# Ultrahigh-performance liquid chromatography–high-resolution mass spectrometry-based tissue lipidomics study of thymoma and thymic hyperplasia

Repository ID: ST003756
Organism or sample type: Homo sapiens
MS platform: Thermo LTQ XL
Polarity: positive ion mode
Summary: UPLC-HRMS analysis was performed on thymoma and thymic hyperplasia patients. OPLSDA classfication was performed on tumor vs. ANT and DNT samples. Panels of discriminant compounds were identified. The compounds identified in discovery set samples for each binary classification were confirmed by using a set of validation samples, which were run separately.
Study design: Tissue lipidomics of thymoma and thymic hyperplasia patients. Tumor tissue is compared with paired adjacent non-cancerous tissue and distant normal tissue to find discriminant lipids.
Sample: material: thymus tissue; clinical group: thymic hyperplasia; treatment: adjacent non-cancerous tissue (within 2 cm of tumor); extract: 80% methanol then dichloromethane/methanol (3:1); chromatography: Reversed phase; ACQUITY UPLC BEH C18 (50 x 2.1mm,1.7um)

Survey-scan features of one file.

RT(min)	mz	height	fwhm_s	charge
6.00	852.557	7.4e4	10	1
6.00	810.525	1.4e4	15	1
6.00	540.488	9.6e3	7	1
6.04	118.086	9.2e4	10	-
6.04	738.505	3.0e4	9	1
6.04	794.566	1.5e4	18	1
6.04	606.559	1.1e4	8	1
6.04	652.446	8.8e3	8	1
6.05	668.558	1.4e4	9	1
6.05	906.603	9.1e3	12	1
6.16	121.122	9.3e4	9	-
6.16	822.599	7.0e4	9	1
6.16	631.494	2.5e4	8	1
6.18	283.299	3.6e4	8	1
6.18	586.435	8.9e3	8	1
6.19	241.252	2.7e4	8	1
6.23	266.284	2.2e4	9	1
6.25	544.455	3.1e4	18	-
6.25	196.803	8.5e3	7	-
6.25	309.314	8.4e3	8	-
6.28	572.486	3.9e4	11	1
6.28	848.613	1.8e4	12	1
6.30	714.504	2.6e4	10	1
6.30	807.547	1.2e4	10	1
6.30	828.547	1.0e4	10	1
6.30	809.605	8.4e3	4	-
6.30	807.614	8.3e3	12	-
6.33	786.526	4.6e4	21	1
6.35	806.607	2.1e4	11	1
6.35	806.537	2.0e4	10	1
6.35	522.595	8.5e3	39	-
6.37	1024.674	3.1e4	10	1
6.37	764.540	9.1e3	11	1
6.37	806.642	7.9e3	10	-
6.38	858.598	5.0e4	9	1
6.42	429.404	6.4e4	34	-
6.42	691.572	1.2e4	11	1
6.42	214.089	1.0e4	65	-
6.44	118.086	9.5e4	5	-
6.44	792.588	6.2e4	9	1
6.44	145.169	5.9e4	7	1
6.45	742.571	2.0e4	10	-
6.45	660.638	1.3e4	63	-
6.47	132.101	8.6e4	45	-
6.47	123.055	4.2e4	128	-
6.47	602.563	1.0e4	15	-
6.47	184.169	9.1e3	40	-
6.49	555.543	7.7e3	6	-
6.51	510.486	3.5e4	6	1
6.52	750.561	7.9e3	9	-
6.56	773.536	7.6e4	16	1
6.56	1066.854	9.7e3	6	-
6.57	715.549	4.4e4	15	-
6.57	703.398	2.8e4	12	1
6.57	890.572	1.1e4	14	-
6.57	703.338	1.0e4	15	-
6.57	904.587	9.3e3	11	1
6.57	704.800	9.1e3	9	1
6.59	725.553	7.3e4	16	-
6.59	703.508	7.2e4	8	1
6.59	703.645	5.6e4	14	-
6.59	1067.835	2.3e4	12	2
6.59	705.609	2.2e4	15	-
6.59	705.544	1.6e4	10	-
6.59	704.361	1.1e4	10	-
6.60	703.473	3.7e4	15	1
6.60	156.352	2.7e4	4	-
6.60	703.761	2.1e4	12	1
6.60	196.809	2.0e4	7	-
6.60	707.581	2.0e4	15	-
6.60	703.745	1.9e4	12	1
6.60	704.454	1.6e4	13	1
6.60	704.211	8.8e3	10	2
6.60	704.188	7.7e3	9	-
6.62	156.241	4.4e4	7	-
6.62	703.845	2.3e4	9	2
6.62	703.312	2.0e4	10	2
6.62	703.324	1.8e4	7	2
6.62	704.462	1.5e4	12	1
6.62	176.146	1.5e4	18	-
6.62	703.911	1.4e4	11	2
6.62	703.298	1.3e4	12	2
6.62	703.931	1.2e4	14	3
6.62	703.945	1.0e4	10	3
6.62	703.198	9.4e3	6	-
6.62	704.109	8.3e3	15	3
6.62	704.836	7.9e3	8	2
6.63	704.522	4.7e4	7	1
6.63	766.571	3.6e4	12	1
6.63	175.896	3.4e4	17	2
6.63	1066.833	3.0e4	11	2
6.63	703.345	1.9e4	13	3
6.63	703.868	1.8e4	12	2
6.63	703.897	1.8e4	9	-
6.63	703.278	1.5e4	15	1
6.63	703.883	1.4e4	11	2
6.63	703.255	1.4e4	4	1
6.63	703.330	1.4e4	11	2
6.63	703.262	1.4e4	10	1
6.63	703.291	1.3e4	8	1
6.63	703.172	1.1e4	13	-
6.63	703.987	1.1e4	13	3
6.63	703.960	1.0e4	12	3
6.63	709.542	1.0e4	13	-
6.63	703.235	9.6e3	8	-
6.63	703.976	9.6e3	13	3
6.63	702.574	8.5e3	13	2
6.63	703.185	7.8e3	6	-
6.63	429.237	7.6e3	12	-
6.63	704.038	7.5e3	9	3
6.65	726.556	3.1e4	16	1
6.65	704.529	3.1e4	15	1
6.65	176.021	2.4e4	11	-
6.65	716.552	1.9e4	15	-
6.65	704.483	1.8e4	12	-
6.65	707.556	1.8e4	10	-
6.65	705.748	1.2e4	13	1
6.65	184.073	1.2e4	7	-
6.65	703.891	1.1e4	14	3
6.65	707.596	1.0e4	10	-
6.65	705.375	1.0e4	10	1
6.65	703.206	1.0e4	10	-
6.65	703.904	9.4e3	13	3
6.65	704.170	9.4e3	8	-
6.65	703.952	9.2e3	10	3
6.65	705.518	9.0e3	7	2
6.65	703.192	8.6e3	9	-
6.65	703.269	8.3e3	12	-
6.65	703.044	7.5e3	11	-
6.65	703.030	7.4e3	10	3
6.67	703.618	7.7e4	14	1
6.67	703.666	6.1e4	10	1
6.67	716.050	4.6e4	13	1
6.67	685.564	2.4e4	13	-
6.67	703.375	2.2e4	6	3
6.67	704.432	1.6e4	8	-
6.67	703.851	1.5e4	14	2
6.67	703.874	1.4e4	11	2
6.67	703.938	1.1e4	11	3
6.67	703.215	9.9e3	10	-
6.67	703.967	9.7e3	11	-
6.67	704.071	9.0e3	7	3
6.67	704.136	8.6e3	12	-
6.67	703.994	8.3e3	12	3
6.68	704.553	8.0e4	10	-
6.68	708.539	5.3e4	16	-
6.68	703.497	5.1e4	14	1
6.68	703.702	4.5e4	9	1
6.68	703.457	3.6e4	14	-
6.68	704.643	2.9e4	13	1
6.68	703.248	1.3e4	11	1
6.68	704.693	1.1e4	10	-
6.68	703.921	1.1e4	11	-
6.68	704.023	9.7e3	13	-
6.68	703.227	8.3e3	16	-
6.68	704.080	7.8e3	13	-
6.70	703.677	3.9e4	15	1
6.70	703.819	1.4e4	17	3
6.70	703.860	1.4e4	13	1
6.70	776.576	1.1e4	9	-
6.70	705.519	9.6e3	6	-
6.70	704.003	8.3e3	11	-
6.70	704.013	7.9e3	10	-
6.70	704.233	7.4e3	11	1
6.71	703.516	6.6e4	13	-
6.71	704.178	1.0e4	12	3
6.71	686.568	9.3e3	18	-
6.71	703.305	8.6e3	8	-
6.71	703.178	8.5e3	12	-
6.71	704.378	7.7e3	5	2
6.73	703.459	2.4e4	4	-
6.73	907.513	8.1e3	20	-
6.74	196.802	2.4e4	6	-
6.74	1107.334	9.5e3	7	-
6.74	100.111	8.5e3	7	-
6.76	536.502	6.3e4	9	1
6.76	768.589	5.3e4	17	-
6.76	862.621	3.8e4	10	1
6.76	732.523	2.4e4	16	1
6.76	1106.831	1.8e4	8	-
6.76	782.419	1.4e4	9	3
6.76	732.612	1.4e4	7	-
6.76	732.489	1.1e4	13	-
6.76	794.775	9.4e3	16	-
6.76	1106.327	8.2e3	6	-
6.77	703.609	6.2e4	8	-
6.77	755.050	2.2e4	9	2
6.77	185.376	1.2e4	9	-
6.77	706.554	1.1e4	7	-
6.77	782.392	1.1e4	14	-
6.79	782.781	1.3e4	10	-
6.79	782.252	1.2e4	8	2
6.80	782.463	2.2e4	13	3
6.80	769.592	1.9e4	20	1
6.80	273.493	1.5e4	6	-
6.80	782.882	1.2e4	9	2
6.80	783.467	1.1e4	10	3
6.80	754.535	1.1e4	23	-
6.80	721.583	9.8e3	12	-
6.80	729.557	9.1e3	7	-
6.80	782.300	7.5e3	11	2
6.82	195.645	3.0e4	14	2
6.82	783.678	1.6e4	9	-
6.82	782.338	1.5e4	6	-
6.82	195.895	1.5e4	13	-
6.82	1146.328	1.4e4	7	-
6.82	198.690	1.4e4	12	-
6.82	782.290	1.1e4	9	2
6.82	782.311	9.6e3	11	2
6.82	618.109	9.1e3	22	-
6.82	783.763	8.9e3	10	-
6.82	783.442	8.7e3	12	3
6.82	820.521	8.6e3	11	1
6.82	965.795	8.5e3	20	-
6.82	782.267	8.1e3	13	-
6.82	783.413	7.6e3	7	3
6.82	183.140	7.5e3	17	-
6.83	790.534	7.1e4	11	1
6.83	804.547	4.2e4	13	1
6.83	783.694	1.5e4	8	-
6.83	195.770	1.2e4	10	-
6.83	690.561	1.1e4	11	-
6.83	782.324	1.1e4	10	2
6.83	794.760	1.0e4	7	-
6.83	782.855	1.0e4	9	-
6.83	768.061	8.9e3	6	2
6.83	782.278	8.4e3	6	-
6.83	782.944	7.4e3	8	2
6.85	732.592	2.8e4	6	1
6.85	196.803	2.5e4	7	-
6.85	782.351	1.2e4	10	3
6.85	782.892	1.1e4	10	2
6.85	732.620	9.4e3	16	-
6.86	783.537	5.5e4	7	1
6.86	783.615	4.0e4	13	1
6.86	733.525	9.7e3	9	-
6.86	729.625	8.9e3	9	-
6.88	782.617	5.7e4	13	1
6.88	782.498	4.3e4	13	1
6.88	782.651	3.0e4	12	1
6.88	782.481	2.6e4	15	1
6.88	782.669	2.3e4	14	-
6.88	808.654	1.2e4	12	-
6.88	822.598	1.2e4	12	1
6.88	812.593	1.0e4	13	-
6.90	809.563	3.2e4	11	-
6.90	898.534	2.0e4	11	1
6.90	689.558	1.8e4	11	-
6.90	729.617	1.3e4	10	-
6.90	198.693	1.2e4	21	-
6.90	429.245	9.4e3	20	-
6.90	783.768	7.5e3	7	-
6.91	782.526	8.7e4	13	-
6.91	820.581	1.2e4	18	1
6.91	522.594	1.0e4	13	-
6.91	932.619	7.9e3	13	1
6.91	729.551	7.7e3	7	-
6.93	830.563	1.3e4	10	-
6.93	870.540	7.5e3	14	-
6.94	742.573	4.8e4	12	1
6.94	808.557	4.4e4	11	-
6.94	808.547	3.3e4	9	1
6.94	808.517	1.4e4	8	-
6.94	808.643	1.3e4	6	-
6.94	808.660	1.0e4	8	1
6.94	202.148	9.9e3	12	-
6.94	808.492	9.3e3	9	-
6.96	111.091	1.6e4	15	-
6.96	167.012	7.7e3	20	-
6.97	174.160	3.8e4	11	-
6.97	808.626	2.5e4	12	1
6.97	661.526	1.9e4	11	1
6.97	808.535	1.7e4	13	1
6.97	755.605	1.4e4	16	1
6.99	429.403	2.5e4	8	1
6.99	928.587	1.2e4	8	-
6.99	904.587	8.7e3	11	-
7.00	782.543	3.7e4	3	-
7.00	115.122	1.8e4	9	-
7.00	436.340	1.5e4	8	-
7.00	792.571	1.2e4	18	1
7.00	708.509	1.0e4	10	1
7.02	145.169	3.0e4	9	-
7.05	781.617	1.9e4	9	-
7.05	774.524	8.6e3	25	-
7.07	759.925	7.7e3	5	-
7.10	758.259	1.7e4	5	-
7.10	758.203	1.2e4	5	-
7.10	429.260	9.9e3	4	-
7.10	618.132	9.2e3	4	-
7.10	760.915	8.1e3	5	1
7.10	759.964	8.0e3	6	-
7.11	758.278	2.6e4	16	-
7.11	758.955	2.5e4	13	2
7.11	758.235	2.3e4	9	1
7.11	770.058	1.9e4	18	2
7.11	760.003	1.2e4	10	-
7.11	761.307	1.1e4	13	-
7.11	760.326	7.5e3	5	-
7.13	758.440	5.8e4	14	2
7.13	761.594	4.3e4	8	-
7.13	758.864	2.9e4	7	-
7.13	760.528	2.6e4	16	-
7.13	758.243	2.6e4	7	-
7.13	758.195	2.3e4	10	-
7.13	758.909	2.1e4	11	2
7.13	759.831	1.8e4	13	-
7.13	759.147	1.4e4	12	-
7.13	1158.332	1.2e4	15	2
7.13	761.522	1.0e4	11	-
7.14	780.548	8.0e4	26	-
7.14	168.684	4.0e4	6	-
7.14	283.741	4.0e4	19	-
7.14	758.843	3.9e4	9	1
7.14	758.286	3.3e4	11	-
7.14	758.302	3.2e4	17	2
7.14	874.534	3.0e4	21	1
7.14	761.002	2.6e4	12	-
7.14	759.845	2.6e4	5	1
7.14	759.807	2.0e4	15	2
7.14	793.548	1.8e4	16	1
7.14	758.109	1.8e4	13	-
7.14	1172.326	1.7e4	15	2
7.14	760.073	1.2e4	13	3
7.14	761.080	1.1e4	6	-
7.14	761.366	1.0e4	5	-
7.14	760.939	9.6e3	6	-
7.14	760.054	9.1e3	16	3
7.14	860.613	8.9e3	13	-
7.14	761.222	8.6e3	6	-
7.16	189.645	7.4e4	16	-
7.16	189.770	4.5e4	13	-
7.16	760.609	4.3e4	16	-
7.16	758.209	3.5e4	6	-
7.16	189.895	3.4e4	16	-
7.16	758.981	2.4e4	12	3
7.16	759.041	2.4e4	8	3
7.16	769.555	2.4e4	11	-
7.16	198.693	2.4e4	5	-
7.16	760.044	2.2e4	8	-
7.16	758.093	2.2e4	8	1
7.16	759.173	2.1e4	13	1
7.16	758.152	2.1e4	12	-
7.16	759.005	2.0e4	10	3
7.16	758.071	1.9e4	6	3
7.16	758.124	1.9e4	11	-
7.16	794.762	1.8e4	8	-
7.16	758.915	1.7e4	13	-
7.16	760.120	1.6e4	7	2
7.16	760.016	1.3e4	6	-
7.16	764.311	1.2e4	12	-
7.16	198.687	1.2e4	8	-
7.16	752.892	1.2e4	12	-
7.16	778.041	1.2e4	8	-
7.16	315.384	1.0e4	11	-
7.17	196.810	4.6e4	6	-
7.17	758.250	2.8e4	14	2
7.17	758.219	2.6e4	13	1
7.17	757.572	2.3e4	13	2
7.17	758.931	2.3e4	12	3
7.17	759.905	1.7e4	13	3
7.17	758.115	1.7e4	11	-
7.17	198.690	1.5e4	11	-
7.17	758.030	1.5e4	12	-
7.17	761.109	1.5e4	13	-
7.17	757.897	1.3e4	7	3
7.17	758.062	1.3e4	10	-
7.17	757.842	8.1e3	12	3
7.19	758.662	9.3e4	15	1
7.19	759.621	7.3e4	10	1
7.19	758.456	6.7e4	12	1
7.19	758.416	5.7e4	13	3
7.19	781.551	3.8e4	20	-
7.19	758.796	3.5e4	13	1
7.19	762.591	3.1e4	9	-
7.19	758.268	3.0e4	11	1
7.19	758.306	2.7e4	11	-
7.19	758.946	2.1e4	9	3
7.19	759.195	2.1e4	7	-
7.19	759.017	1.9e4	11	3
7.19	759.158	1.7e4	10	-
7.19	758.165	1.6e4	14	-
7.19	760.982	1.5e4	6	-
7.19	759.886	1.5e4	7	2
7.19	759.930	1.5e4	12	2
7.19	764.674	1.4e4	14	-
7.19	757.956	1.4e4	8	-
7.19	618.149	1.4e4	8	-
7.19	762.007	1.2e4	12	-
7.19	1173.834	9.7e3	13	-
7.19	196.888	9.3e3	13	-
7.19	196.728	8.7e3	16	-
7.20	758.432	6.1e4	14	1
7.20	758.401	5.5e4	11	2
7.20	196.807	4.4e4	13	-
7.20	758.369	4.1e4	13	3
7.20	273.493	3.3e4	14	-
7.20	758.258	2.8e4	6	1
7.20	758.314	2.3e4	15	2
7.20	758.893	2.0e4	10	2
